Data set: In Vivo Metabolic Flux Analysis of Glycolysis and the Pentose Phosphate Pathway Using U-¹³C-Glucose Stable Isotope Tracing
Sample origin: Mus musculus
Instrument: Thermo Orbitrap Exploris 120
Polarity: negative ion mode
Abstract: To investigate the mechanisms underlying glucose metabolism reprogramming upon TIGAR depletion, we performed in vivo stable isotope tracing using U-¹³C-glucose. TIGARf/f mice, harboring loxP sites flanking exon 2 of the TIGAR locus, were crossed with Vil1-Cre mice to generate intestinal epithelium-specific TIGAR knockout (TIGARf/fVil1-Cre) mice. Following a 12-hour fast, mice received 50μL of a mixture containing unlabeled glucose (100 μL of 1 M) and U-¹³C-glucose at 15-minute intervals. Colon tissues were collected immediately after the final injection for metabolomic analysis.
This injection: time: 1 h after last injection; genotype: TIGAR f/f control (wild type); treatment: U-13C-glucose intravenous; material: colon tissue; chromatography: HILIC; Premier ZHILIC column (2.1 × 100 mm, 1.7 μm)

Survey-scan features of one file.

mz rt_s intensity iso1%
544.0673 310 1.8e5 -
129.0194 310 1.1e6 -
362.0412 310 7.1e5 -
218.0670 310 6.9e5 -
225.0616 310 5.6e5 -
104.0626 310 4.6e5 -
131.0452 310 4.3e5 -
299.0358 310 2.8e5 -
99.0088 310 2.7e5 -
219.0704 310 2.6e5 -
248.9293 310 2.3e5 -
847.1106 310 2.1e5 -
460.0254 310 2.0e5 -
170.9520 310 2.0e5 -
687.1070 310 1.7e5 -
100.9336 310 1.6e6 -
238.0391 310 1.3e6 -
307.1147 310 1.1e6 18
266.9401 310 7.5e5 -
280.0205 310 6.2e5 -
809.1551 310 5.7e5 66
173.0091 310 5.5e5 -
831.1371 310 5.2e5 46
101.0244 310 4.2e5 -
338.9887 310 3.1e5 -
105.0661 310 2.9e5 -
225.0993 310 2.4e5 -
221.0771 310 2.1e5 -
302.0025 310 2.0e5 -
315.0810 311 1.3e6 -
245.9711 311 1.1e6 20
89.0244 311 9.5e5 -
104.0628 311 8.0e5 -
281.9840 311 7.3e5 28
184.9740 311 5.2e5 -
366.8651 311 2.2e5 -
580.1218 311 1.5e6 26
936.1470 311 1.4e6 33
958.1287 311 8.5e5 27
316.0843 311 5.8e5 -
131.0454 311 5.7e5 -
193.0264 311 5.3e5 -
184.9709 311 4.3e5 -
317.0878 311 3.9e5 -
422.9867 311 3.4e5 -
540.9870 311 3.3e5 -
556.9611 311 2.7e5 -
331.0550 311 2.4e5 -
181.9763 311 2.0e5 -
576.0475 311 1.8e5 -
407.0125 311 1.5e6 10
620.1010 311 1.0e6 -
165.9602 311 6.6e5 -
168.0279 311 4.7e5 -
227.9606 311 4.3e5 -
265.1480 311 3.4e5 -
464.0552 311 3.4e5 -
795.1984 311 3.3e5 36
337.0630 311 3.2e5 -
504.9642 311 3.1e5 -
520.9689 311 2.5e5 -
209.0303 311 2.3e5 -
223.0284 311 2.3e5 -
442.0732 311 1.4e6 40
426.9867 311 1.3e6 -
201.0710 311 1.1e6 23
165.0405 311 1.0e6 -
408.9762 311 6.3e5 -
458.0474 311 6.0e5 28
703.0399 311 5.3e5 -
719.0137 311 3.6e5 -
578.1241 311 2.9e5 -
239.0772 311 2.9e5 -
298.1296 311 2.5e5 -
278.0342 311 2.3e5 -
272.7317 311 2.1e5 -
974.1020 311 2.0e5 -
168.9894 312 3.7e5 -
333.0047 312 2.3e5 -
882.0698 312 2.2e5 -
74.0247 312 2.0e5 -
606.9305 312 1.9e5 -
865.0926 312 1.0e6 31
241.0119 312 8.8e5 -
179.0561 312 6.4e5 -
351.0152 312 5.1e5 -
541.1179 312 4.4e5 -
75.0088 312 3.3e5 -
621.1045 312 3.1e5 -
473.0508 312 2.9e5 -
589.0402 312 2.5e5 -
450.9406 312 2.3e5 -
571.0296 312 2.2e5 -
777.2069 312 2.1e5 -
738.1010 312 2.1e5 -
754.0750 312 2.0e5 -
163.0248 312 1.9e5 -
625.0608 312 1.7e5 -
859.0849 312 7.2e5 -
134.0367 312 5.7e5 -
273.3435 312 2.8e5 -
555.0696 312 2.7e5 -
336.9424 312 2.2e5 -
615.1544 312 1.7e5 -
881.0668 313 7.7e5 -
73.0295 313 3.1e5 -
602.1041 313 2.2e5 -
135.0401 313 2.1e5 -
428.0574 313 1.6e6 33
444.0314 313 5.4e5 -
158.9391 313 4.1e5 -
608.1500 313 2.8e5 -
724.0851 313 2.3e5 -
194.0298 313 2.1e5 -
740.0588 313 1.9e5 -
71.0138 313 5.8e5 -
173.0092 313 5.2e5 -
114.0197 313 5.0e5 -
450.0395 313 2.8e5 -
266.9400 313 2.2e5 -
113.0155 313 2.0e5 -
466.0134 313 1.8e5 -
115.9207 314 1.0e6 -
89.0437 314 9.0e5 -
231.0622 314 7.9e5 -
195.0510 314 5.2e5 -
99.9258 314 3.5e5 -
84.9387 314 2.9e5 -
134.0370 314 1.5e6 -
261.0728 314 1.3e6 9
143.9758 314 8.7e5 17
125.9653 314 8.2e5 16
112.0121 314 4.5e5 -
231.9555 314 4.0e5 23
135.0403 314 3.9e5 -
289.0565 314 3.4e5 -
228.9446 314 2.3e5 -
90.0470 314 2.2e5 -
294.9934 314 1.9e5 -
320.9874 314 1.8e5 28
272.0889 314 1.7e5 -
175.0248 314 1.7e5 -
288.0531 314 7.3e5 -
301.0654 314 4.6e5 -
309.0317 314 2.7e5 -
290.0600 314 1.9e5 -
323.0473 314 1.7e5 -
283.1299 314 2.4e5 -
331.0136 314 2.3e5 -
346.9874 314 2.2e5 35
302.0688 314 2.1e5 -
303.0236 314 1.9e5 -
147.0299 315 5.9e5 -
265.0830 315 5.2e5 12
176.8953 315 3.2e5 -
154.0122 315 2.3e5 -
636.1992 315 2.1e5 42
243.0622 315 1.9e5 -
328.0585 316 3.1e5 -
217.0078 316 2.2e5 25
136.8917 316 4.0e5 -
134.8947 316 1.2e6 -
117.9287 316 3.6e5 -
236.0153 316 2.4e5 19
124.0074 317 7.3e5 -
192.9114 317 3.1e5 -
200.0564 317 1.7e5 -
224.0234 317 9.5e5 19
334.1257 317 4.5e5 17
147.0492 317 1.7e5 -
117.9287 317 3.8e5 -
236.9528 317 3.0e5 -
176.8953 318 3.2e5 -
188.0564 318 1.6e6 15
422.9539 318 1.1e6 15
147.0299 318 4.7e5 -
287.9818 318 3.2e5 12
685.0207 318 2.2e5 16
401.0059 318 2.2e5 -
382.9954 318 1.7e5 -
647.0645 319 8.5e5 23
345.0104 319 8.4e5 12
669.0466 319 4.2e5 32
360.9844 319 3.3e5 11
442.9874 319 3.0e5 15
478.0480 319 2.8e5 30
170.0459 319 2.6e5 17
130.0510 319 8.4e5 -
253.0500 319 5.4e5 15
117.9287 319 3.8e5 -
427.0135 319 3.2e5 17
134.0472 319 2.7e5 -
333.0593 319 2.6e5 -
239.0343 320 2.1e5 -
273.9661 320 1.1e6 7
156.0302 320 9.7e5 10
177.0508 320 3.2e5 -
112.0404 320 2.7e5 10
160.0615 321 3.2e5 14
278.0258 321 1.8e5 -
